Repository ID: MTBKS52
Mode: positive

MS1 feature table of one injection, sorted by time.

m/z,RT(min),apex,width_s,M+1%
586.527,15.76,2.6e1,5,-
704.695,15.76,2.3e1,10,-
928.250,15.76,1.4e1,5,-
550.526,15.77,6.7e1,6,-
146.983,15.77,4.1e1,10,-
101.008,15.77,2.0e1,11,-
620.603,15.78,6.0e1,17,-
592.565,15.78,6.0e1,6,-
616.580,15.78,4.7e1,11,-
646.625,15.78,4.6e1,4,-
510.492,15.78,4.6e1,24,-
560.511,15.78,3.6e1,14,-
607.589,15.78,3.5e1,8,-
556.581,15.78,2.5e1,8,-
498.499,15.78,2.4e1,5,-
590.553,15.79,5.4e1,7,-
567.566,15.79,3.8e1,9,-
512.507,15.79,3.8e1,4,-
637.626,15.79,2.8e1,7,-
533.479,15.79,2.2e1,8,-
682.695,15.79,1.5e1,3,-
608.604,15.80,6.3e1,20,-
624.623,15.80,5.0e1,5,-
660.638,15.80,4.3e1,15,-
628.572,15.80,2.9e1,2,-
642.595,15.80,2.6e1,9,-
453.789,15.80,1.5e1,4,-
538.530,15.80,6.4e1,8,-
648.636,15.80,5.6e1,7,51
579.560,15.80,3.9e1,4,-
621.601,15.80,3.8e1,9,-
520.485,15.80,2.8e1,5,-
115.967,15.80,2.5e1,9,-
617.426,15.80,2.1e1,3,-
708.695,15.80,1.4e1,5,-
592.579,15.81,7.0e1,8,-
618.584,15.81,5.8e1,4,-
604.571,15.81,5.7e1,7,-
554.555,15.81,5.6e1,23,-
602.558,15.81,5.3e1,27,-
603.561,15.81,3.9e1,9,-
546.497,15.81,2.7e1,10,-
665.658,15.81,2.0e1,5,-
136.019,15.81,1.3e1,6,-
576.545,15.82,5.6e1,5,-
633.613,15.82,3.2e1,5,-
613.532,15.82,2.8e1,4,-
637.639,15.82,2.3e1,4,-
679.650,15.82,1.9e1,5,-
647.621,15.83,3.4e1,8,-
597.594,15.83,2.9e1,3,-
523.502,15.83,2.3e1,6,-
112.082,15.83,2.2e1,8,-
569.586,15.83,2.1e1,7,-
675.634,15.83,1.8e1,4,-
632.603,15.84,4.9e1,7,-
652.665,15.84,4.1e1,6,-
471.245,15.84,3.6e1,14,-
619.597,15.84,3.1e1,6,-
640.608,15.84,2.7e1,6,-
601.531,15.84,2.6e1,5,-
492.457,15.84,1.4e1,4,-
552.545,15.85,7.0e1,18,47
580.577,15.85,7.0e1,26,-
662.643,15.85,3.6e1,7,-
528.547,15.85,2.2e1,13,-
142.992,15.85,1.9e1,8,-
443.330,15.85,1.8e1,4,-
834.567,15.85,1.3e1,5,-
636.632,15.86,5.9e1,20,-
650.653,15.86,4.9e1,9,-
141.982,15.86,4.7e1,4,-
534.495,15.86,4.3e1,16,-
551.526,15.86,3.7e1,5,-
630.580,15.86,3.5e1,7,-
537.506,15.86,2.7e1,5,-
927.219,15.86,2.5e1,4,-
100.959,15.86,1.1e1,5,-
286.912,15.86,1.1e1,7,-
620.607,15.86,6.4e1,5,-
243.886,15.86,5.4e1,11,-
664.658,15.86,4.2e1,24,-
676.659,15.86,3.8e1,4,-
532.481,15.86,3.2e1,10,-
535.489,15.86,2.7e1,4,-
576.536,15.87,5.9e1,6,-
582.577,15.87,4.8e1,4,-
609.602,15.87,4.2e1,2,-
666.673,15.87,3.9e1,9,-
676.671,15.87,3.7e1,22,-
617.568,15.87,3.0e1,4,-
549.514,15.87,2.9e1,11,-
587.518,15.87,2.7e1,6,-
726.648,15.87,1.7e1,4,-
746.732,15.87,1.3e1,4,-
552.537,15.88,6.3e1,4,-
650.641,15.88,4.5e1,10,-
629.561,15.88,3.0e1,9,-
688.667,15.88,3.0e1,7,-
186.985,15.88,3.0e1,7,-
